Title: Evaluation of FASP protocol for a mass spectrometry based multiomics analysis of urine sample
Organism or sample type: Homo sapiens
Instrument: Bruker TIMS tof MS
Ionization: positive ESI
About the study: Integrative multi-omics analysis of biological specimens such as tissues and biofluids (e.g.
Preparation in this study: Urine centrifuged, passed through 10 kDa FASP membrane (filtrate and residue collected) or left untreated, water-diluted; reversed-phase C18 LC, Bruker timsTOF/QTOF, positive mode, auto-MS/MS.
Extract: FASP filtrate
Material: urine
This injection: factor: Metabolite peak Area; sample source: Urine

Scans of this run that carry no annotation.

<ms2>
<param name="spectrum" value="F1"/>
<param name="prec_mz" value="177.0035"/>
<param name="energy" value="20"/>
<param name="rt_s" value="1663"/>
<mz>50.040 55.935 67.057 89.982 92.065 119.000</mz>
<int>1801 10000 1801 1801 1801 8799</int>
</ms2>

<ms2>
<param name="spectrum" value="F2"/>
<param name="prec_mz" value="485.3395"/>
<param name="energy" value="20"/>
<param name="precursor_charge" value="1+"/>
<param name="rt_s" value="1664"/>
<mz>54.906 71.086 133.085 150.097 165.088 177.005 202.772 271.157 292.225 312.146 340.833 359.207 406.194 441.321</mz>
<int>1476 6885 5737 6885 5903 1476 1476 3606 8525 7212 10000 3115 5244 3115</int>
</ms2>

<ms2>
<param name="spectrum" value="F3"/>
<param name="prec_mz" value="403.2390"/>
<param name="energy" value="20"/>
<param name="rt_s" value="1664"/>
<mz>147.120 152.928 205.142 206.224 224.902 248.994 249.130 282.937 360.698 362.854 403.245</mz>
<int>2250 5752 2250 2250 2250 10000 2250 2250 2250 5498 2250</int>
</ms2>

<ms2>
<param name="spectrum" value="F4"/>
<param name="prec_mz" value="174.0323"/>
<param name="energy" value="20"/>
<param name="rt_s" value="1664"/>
<mz>41.842 45.871 55.934 95.167 108.090 129.216 148.806</mz>
<int>1578 1578 10000 1578 1578 1578 1578</int>
</ms2>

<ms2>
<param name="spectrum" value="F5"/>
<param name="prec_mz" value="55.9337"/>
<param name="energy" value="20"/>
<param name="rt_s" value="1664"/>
<mz>41.388 55.934</mz>
<int>1111 10000</int>
</ms2>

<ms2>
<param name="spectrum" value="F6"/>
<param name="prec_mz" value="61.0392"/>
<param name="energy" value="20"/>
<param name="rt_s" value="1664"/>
<mz>57.656</mz>
<int>10000</int>
</ms2>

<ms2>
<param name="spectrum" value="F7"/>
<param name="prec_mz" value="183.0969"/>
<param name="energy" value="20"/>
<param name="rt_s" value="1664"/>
<mz>40.872 41.136 47.669 91.150 109.822 125.445 136.124 157.926 172.550</mz>
<int>10000 8999 8999 8999 8999 8999 8999 8999 8999</int>
</ms2>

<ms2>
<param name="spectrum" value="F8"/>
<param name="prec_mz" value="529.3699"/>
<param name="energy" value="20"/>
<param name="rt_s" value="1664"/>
<mz>123.855 124.139 144.913 164.911 228.200 245.157 278.927 280.981 314.006 335.374 347.948 362.429 421.709 486.342</mz>
<int>1698 1698 1698 1698 6982 1698 1698 6982 1698 1698 1698 1698 10000 4717</int>
</ms2>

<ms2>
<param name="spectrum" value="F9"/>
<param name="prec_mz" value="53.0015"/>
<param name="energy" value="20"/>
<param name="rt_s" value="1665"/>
<mz>40.477 53.001</mz>
<int>2250 10000</int>
</ms2>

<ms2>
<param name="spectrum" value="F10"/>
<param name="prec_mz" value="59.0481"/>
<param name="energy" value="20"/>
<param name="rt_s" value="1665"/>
<mz>51.983</mz>
<int>10000</int>
</ms2>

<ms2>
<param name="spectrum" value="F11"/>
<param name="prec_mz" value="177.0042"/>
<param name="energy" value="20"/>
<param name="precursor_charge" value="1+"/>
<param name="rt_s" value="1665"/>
<mz>45.769 46.682 47.149 50.024 55.931 61.028 63.449 67.412 70.569 76.641 78.675 79.844 90.392 110.297</mz>
<int>1476 1476 1476 1476 10000 1476 1476 1476 1476 1476 1476 1476 1476 1476</int>
</ms2>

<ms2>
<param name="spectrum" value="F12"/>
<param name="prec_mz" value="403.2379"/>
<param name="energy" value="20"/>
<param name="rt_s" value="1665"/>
<mz>78.023 86.038 100.943 132.857 144.042 184.032 208.018 215.965 223.918 233.237 254.094 301.020 331.992 403.240</mz>
<int>648 648 648 648 648 648 648 648 648 648 2661 648 648 10000</int>
</ms2>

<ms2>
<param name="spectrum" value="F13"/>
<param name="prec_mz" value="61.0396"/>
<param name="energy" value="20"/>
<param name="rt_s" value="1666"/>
<mz>44.012 56.287 57.389</mz>
<int>10000 2368 2368</int>
</ms2>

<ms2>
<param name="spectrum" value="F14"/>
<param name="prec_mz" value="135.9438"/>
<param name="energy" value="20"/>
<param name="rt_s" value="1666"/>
<mz>45.337 71.928 85.154 102.087 104.113 111.515 117.221 128.420</mz>
<int>4500 10000 4500 4500 4500 4500 4500 4500</int>
</ms2>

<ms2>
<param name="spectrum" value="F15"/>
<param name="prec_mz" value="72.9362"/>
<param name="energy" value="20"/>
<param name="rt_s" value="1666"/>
<mz>46.648 55.932 59.159 67.567</mz>
<int>2142 10000 2142 2142</int>
</ms2>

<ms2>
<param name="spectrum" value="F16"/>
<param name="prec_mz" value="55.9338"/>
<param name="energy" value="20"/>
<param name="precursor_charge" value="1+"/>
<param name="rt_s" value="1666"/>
<mz>47.460 55.934</mz>
<int>1957 10000</int>
</ms2>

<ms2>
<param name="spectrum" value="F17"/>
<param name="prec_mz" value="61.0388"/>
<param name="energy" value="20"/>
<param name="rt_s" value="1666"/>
<mz>50.416 51.798 56.131 56.858</mz>
<int>10000 10000 10000 10000</int>
</ms2>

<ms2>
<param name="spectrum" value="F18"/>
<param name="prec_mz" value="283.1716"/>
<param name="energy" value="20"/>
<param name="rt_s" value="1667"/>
<mz>42.791 43.055 45.034 51.025 53.976 55.054 57.070 66.438 68.028 73.027 115.480 146.415 160.905 248.243</mz>
<int>403 3452 10000 403 403 4663 3049 403 403 2422 403 403 1749 1256</int>
</ms2>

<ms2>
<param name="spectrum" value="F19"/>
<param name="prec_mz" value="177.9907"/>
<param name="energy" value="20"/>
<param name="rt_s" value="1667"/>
<mz>46.373 56.509 63.169 67.450 78.012 81.788 90.619 111.528 119.198 128.987 129.386 162.461</mz>
<int>10000 10000 10000 10000 10000 10000 10000 10000 10000 10000 10000 10000</int>
</ms2>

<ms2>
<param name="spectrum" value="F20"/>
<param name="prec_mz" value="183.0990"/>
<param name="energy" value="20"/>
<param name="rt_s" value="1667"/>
<mz>40.231 41.564 73.299 78.304 102.376 103.713 130.362 148.174 172.123</mz>
<int>10000 10000 10000 10000 10000 10000 10000 10000 10000</int>
</ms2>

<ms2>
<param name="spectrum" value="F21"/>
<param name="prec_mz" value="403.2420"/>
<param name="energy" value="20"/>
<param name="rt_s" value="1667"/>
<mz>181.178 238.126 266.244 296.326 306.807 319.107 329.004 345.233 376.845 403.245</mz>
<int>1406 1406 1406 1406 1406 1406 4062 4531 1406 10000</int>
</ms2>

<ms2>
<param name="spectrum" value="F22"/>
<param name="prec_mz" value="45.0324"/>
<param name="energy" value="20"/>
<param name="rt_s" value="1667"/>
<mz>41.828</mz>
<int>10000</int>
</ms2>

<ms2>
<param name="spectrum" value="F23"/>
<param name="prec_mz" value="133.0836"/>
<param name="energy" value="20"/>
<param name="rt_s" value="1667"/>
<mz>41.543 41.981 55.150 59.389 63.689 88.280 94.237 94.612 107.007 125.357 126.518 128.488</mz>
<int>10000 10000 10000 10000 10000 10000 10000 10000 10000 10000 10000 10000</int>
</ms2>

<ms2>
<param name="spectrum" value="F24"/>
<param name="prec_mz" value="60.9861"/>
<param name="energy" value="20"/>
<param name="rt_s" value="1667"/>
<mz>40.341 42.668 45.472 51.845 54.522 56.660</mz>
<int>10000 10000 10000 10000 10000 10000</int>
</ms2>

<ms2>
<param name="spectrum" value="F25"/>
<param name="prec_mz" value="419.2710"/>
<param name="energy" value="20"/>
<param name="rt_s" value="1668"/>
<mz>113.007 136.994 155.882 172.905 247.922 287.732 310.881 320.766 339.173 355.079 372.664 419.273</mz>
<int>874 874 874 5049 3398 874 3496 874 874 874 874 10000</int>
</ms2>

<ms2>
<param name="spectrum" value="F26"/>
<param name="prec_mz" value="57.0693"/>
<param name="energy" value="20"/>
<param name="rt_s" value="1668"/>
<mz>54.757</mz>
<int>10000</int>
</ms2>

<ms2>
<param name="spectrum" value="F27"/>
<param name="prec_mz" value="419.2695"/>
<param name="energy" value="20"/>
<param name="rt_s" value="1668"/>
<mz>50.908 94.072 126.143 169.129 184.835 196.912 251.937 259.152 278.056 319.376 322.892 359.210 390.240 419.273</mz>
<int>883 883 883 883 883 1471 1960 883 883 883 4412 2354 883 10000</int>
</ms2>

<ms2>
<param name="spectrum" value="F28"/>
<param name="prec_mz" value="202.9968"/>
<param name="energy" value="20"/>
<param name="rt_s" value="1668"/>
<mz>42.923 56.942 86.085 160.142 165.032 182.925</mz>
<int>1323 10000 1323 1323 8530 1323</int>
</ms2>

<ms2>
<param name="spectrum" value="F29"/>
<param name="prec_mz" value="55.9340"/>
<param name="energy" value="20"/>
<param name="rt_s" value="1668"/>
<mz>54.671 55.934</mz>
<int>919 10000</int>
</ms2>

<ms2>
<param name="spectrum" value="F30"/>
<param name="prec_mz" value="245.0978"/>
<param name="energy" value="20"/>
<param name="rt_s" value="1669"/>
<mz>43.054 49.129 54.062 54.874 61.040 97.599 116.631 126.274 127.219 164.390 170.052 235.571 245.098</mz>
<int>8423 1578 1578 1578 10000 1578 1578 1578 1578 1578 1578 1578 3684</int>
</ms2>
